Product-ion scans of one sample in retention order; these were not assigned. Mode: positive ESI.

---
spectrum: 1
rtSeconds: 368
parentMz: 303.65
mz_values: [104.11, 112.99, 119.09, 131.00, 138.53, 148.54, 154.95, 157.54, 158.04, 166.54, 184.07, 192.95, 210.97, 228.98]
intensity_values: [35, 31, 36, 32, 60, 39, 38, 100, 39, 61, 52, 46, 36, 35]

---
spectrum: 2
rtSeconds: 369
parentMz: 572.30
mz_values: [184.07, 185.07, 186.08, 387.29, 388.29]
intensity_values: [100, 12, 4, 37, 16]

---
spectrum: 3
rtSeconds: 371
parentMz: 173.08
mz_values: [106.96, 108.96, 115.97, 116.93, 133.98, 134.94, 138.95, 142.98, 144.08, 145.96, 151.07, 156.96, 166.96, 170.96]
intensity_values: [19, 14, 17, 14, 37, 38, 39, 39, 15, 16, 16, 100, 17, 14]

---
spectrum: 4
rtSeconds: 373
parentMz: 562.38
mz_values: [58.98, 73.78, 104.11, 105.11, 132.10, 133.11, 178.11, 220.94, 234.14, 274.10, 348.50, 518.38, 544.39, 562.37]
intensity_values: [3, 3, 47, 3, 34, 3, 3, 3, 3, 3, 3, 3, 3, 100]

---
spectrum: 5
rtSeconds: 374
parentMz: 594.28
mz_values: [104.11, 120.96, 184.07, 208.00, 387.29, 427.28, 489.23, 507.25, 508.25, 509.25, 533.26, 534.27, 592.35, 594.27]
intensity_values: [57, 22, 13, 24, 24, 17, 18, 54, 25, 20, 100, 47, 13, 39]

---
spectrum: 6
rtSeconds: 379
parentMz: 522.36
mz_values: [125.00, 150.96, 184.07, 185.08, 265.25, 303.88, 309.20, 324.83, 339.29, 339.48, 348.48, 386.48, 395.49, 409.83]
intensity_values: [15, 9, 100, 16, 8, 9, 8, 10, 9, 10, 15, 9, 11, 10]

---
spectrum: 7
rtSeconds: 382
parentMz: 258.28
mz_values: [107.93, 118.92, 136.93, 138.53, 154.94, 172.95, 175.96, 180.95, 184.08, 186.92, 192.95, 205.05, 222.44, 233.94]
intensity_values: [13, 55, 100, 14, 31, 45, 21, 21, 15, 13, 15, 14, 15, 16]

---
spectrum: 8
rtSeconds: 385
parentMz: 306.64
mz_values: [105.07, 136.93, 154.94, 172.95, 190.96, 192.96, 194.96, 210.97, 223.96, 228.98, 241.97, 246.98, 286.00, 291.13]
intensity_values: [19, 100, 39, 23, 13, 50, 13, 32, 18, 32, 17, 14, 25, 15]

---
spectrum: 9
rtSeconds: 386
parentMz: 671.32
mz_values: [176.99, 177.16, 200.99, 283.02, 284.02, 285.04, 339.03, 389.31, 451.17, 544.08, 563.75, 570.68, 609.85, 671.32]
intensity_values: [14, 12, 13, 100, 18, 13, 13, 20, 13, 13, 15, 13, 12, 27]

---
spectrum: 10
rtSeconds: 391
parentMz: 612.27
mz_values: [120.97, 138.98, 208.00, 294.90, 371.22, 408.32, 458.15, 458.67, 470.78, 507.22, 508.22, 509.23, 525.23, 526.23]
intensity_values: [6, 7, 24, 7, 9, 7, 6, 8, 6, 100, 24, 12, 43, 29]

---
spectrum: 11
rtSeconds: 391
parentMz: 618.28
mz_values: [208.00, 235.00, 263.21, 387.92, 390.31, 459.33, 510.72, 513.23, 514.22, 525.80, 531.25, 532.25, 533.26, 618.27]
intensity_values: [29, 38, 18, 22, 28, 17, 18, 64, 21, 17, 100, 29, 33, 29]

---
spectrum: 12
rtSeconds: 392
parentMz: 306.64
mz_values: [118.92, 136.93, 154.94, 166.54, 172.95, 181.12, 190.96, 192.96, 195.97, 210.97, 228.98, 235.17, 239.08, 241.98]
intensity_values: [22, 63, 43, 19, 34, 27, 19, 75, 26, 100, 52, 22, 19, 26]

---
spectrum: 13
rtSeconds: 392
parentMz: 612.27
mz_values: [146.98, 184.09, 208.00, 293.21, 326.62, 407.31, 470.81, 507.22, 508.22, 525.23, 526.24, 527.23, 527.27, 528.23]
intensity_values: [14, 14, 80, 13, 15, 31, 13, 53, 25, 100, 26, 22, 27, 17]

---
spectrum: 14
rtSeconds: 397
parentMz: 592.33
mz_values: [106.05, 158.96, 173.02, 184.07, 186.07, 333.28, 349.28, 371.29, 389.31, 407.32, 487.29, 488.29, 505.30, 590.39]
intensity_values: [18, 18, 23, 100, 17, 54, 18, 27, 39, 86, 34, 20, 42, 25]

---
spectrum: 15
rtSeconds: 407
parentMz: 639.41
mz_values: [188.10, 208.00, 269.16, 317.12, 335.13, 433.35, 457.77, 462.82, 471.83, 507.25, 510.65, 519.44, 569.32, 639.41]
intensity_values: [14, 36, 14, 17, 16, 15, 14, 17, 17, 19, 15, 14, 14, 100]

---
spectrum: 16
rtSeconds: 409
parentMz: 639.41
mz_values: [158.96, 184.07, 257.14, 280.90, 282.11, 300.89, 301.14, 302.89, 360.30, 428.84, 460.84, 549.38, 596.78, 639.41]
intensity_values: [9, 11, 10, 12, 10, 9, 16, 8, 9, 8, 8, 10, 11, 100]

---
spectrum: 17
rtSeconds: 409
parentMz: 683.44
mz_values: [195.06, 245.15, 350.90, 386.15, 499.76, 511.80, 561.78, 571.14, 592.72, 643.86, 658.30, 681.50, 683.44, 683.59]
intensity_values: [14, 10, 12, 11, 11, 12, 13, 16, 10, 10, 12, 11, 100, 16]

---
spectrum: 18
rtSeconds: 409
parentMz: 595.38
mz_values: [194.01, 239.04, 256.89, 324.90, 398.83, 440.89, 475.31, 483.02, 493.28, 509.27, 511.28, 515.39, 572.34, 595.38]
intensity_values: [13, 13, 12, 13, 13, 13, 12, 13, 14, 14, 16, 12, 14, 100]

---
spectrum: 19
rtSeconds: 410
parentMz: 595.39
mz_values: [214.91, 220.06, 238.89, 270.05, 308.91, 319.22, 350.18, 420.88, 436.84, 441.78, 489.85, 509.27, 551.13, 595.38]
intensity_values: [8, 9, 8, 8, 7, 11, 8, 7, 11, 8, 9, 8, 8, 100]

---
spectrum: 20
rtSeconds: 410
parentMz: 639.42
mz_values: [147.12, 184.08, 185.08, 217.11, 229.15, 247.21, 293.21, 352.25, 388.89, 402.15, 450.76, 473.32, 523.11, 639.41]
intensity_values: [15, 14, 14, 12, 12, 14, 12, 12, 15, 14, 15, 14, 13, 100]

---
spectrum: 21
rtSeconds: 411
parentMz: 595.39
mz_values: [121.11, 324.89, 328.22, 342.90, 344.09, 372.17, 407.32, 408.80, 436.85, 457.81, 462.86, 505.29, 595.08, 595.38]
intensity_values: [9, 8, 9, 10, 14, 7, 8, 10, 9, 8, 8, 8, 9, 100]

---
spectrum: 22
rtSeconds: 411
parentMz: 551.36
mz_values: [123.12, 184.07, 211.20, 263.12, 270.32, 348.49, 422.88, 444.84, 488.50, 489.34, 522.72, 551.17, 551.36, 551.45]
intensity_values: [10, 83, 11, 10, 18, 11, 12, 10, 12, 11, 13, 10, 100, 10]

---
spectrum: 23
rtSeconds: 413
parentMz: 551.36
mz_values: [158.96, 184.07, 201.13, 214.89, 227.11, 267.13, 336.61, 365.78, 367.33, 419.84, 481.01, 482.30, 519.27, 551.35]
intensity_values: [10, 43, 10, 8, 10, 8, 10, 9, 19, 10, 10, 8, 9, 100]

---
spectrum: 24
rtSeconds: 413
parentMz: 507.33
mz_values: [181.03, 200.10, 245.15, 251.13, 321.48, 324.86, 339.01, 348.47, 372.85, 388.90, 395.49, 402.88, 442.39, 507.33]
intensity_values: [9, 7, 8, 10, 11, 8, 8, 8, 8, 8, 7, 9, 8, 100]

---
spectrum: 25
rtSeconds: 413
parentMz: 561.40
mz_values: [133.10, 158.95, 195.00, 220.92, 226.95, 279.07, 349.06, 356.91, 372.18, 419.17, 430.31, 430.81, 439.82, 561.39]
intensity_values: [11, 9, 20, 8, 10, 9, 9, 9, 12, 12, 8, 8, 10, 100]

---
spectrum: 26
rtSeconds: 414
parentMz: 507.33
mz_values: [155.01, 260.11, 271.48, 286.31, 296.86, 353.16, 364.29, 382.20, 419.24, 462.81, 465.29, 505.32, 507.17, 507.33]
intensity_values: [10, 9, 10, 10, 9, 10, 9, 11, 10, 11, 10, 10, 9, 100]

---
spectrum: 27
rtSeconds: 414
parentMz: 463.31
mz_values: [107.97, 199.09, 231.06, 278.90, 302.24, 329.24, 364.86, 366.82, 368.87, 370.88, 379.46, 382.23, 435.14, 463.30]
intensity_values: [7, 8, 8, 6, 8, 8, 9, 9, 7, 7, 7, 7, 7, 100]

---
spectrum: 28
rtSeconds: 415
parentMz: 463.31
mz_values: [249.16, 294.31, 297.95, 303.88, 304.88, 312.33, 315.32, 346.92, 349.20, 369.39, 392.30, 435.14, 436.82, 463.30]
intensity_values: [10, 20, 10, 9, 10, 9, 11, 9, 12, 10, 10, 10, 12, 100]

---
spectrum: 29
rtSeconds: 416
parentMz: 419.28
mz_values: [140.96, 154.95, 155.07, 237.00, 258.88, 292.13, 307.27, 325.90, 355.01, 366.89, 372.52, 417.23, 419.15, 419.28]
intensity_values: [17, 14, 27, 15, 15, 13, 15, 19, 16, 15, 16, 15, 13, 100]

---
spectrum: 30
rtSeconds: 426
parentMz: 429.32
mz_values: [184.07, 232.87, 278.91, 309.89, 328.93, 329.90, 331.85, 337.37, 338.86, 366.82, 398.35, 410.44, 427.30, 429.32]
intensity_values: [12, 14, 12, 11, 12, 14, 13, 12, 12, 11, 14, 11, 10, 100]

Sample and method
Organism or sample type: Acropora yongei
Instrument: maXis
Method: C18 UPLC, positive ESI, maXis Q-TOF
Extract: 70% methanol
Material: coral tissue extract
Dataset: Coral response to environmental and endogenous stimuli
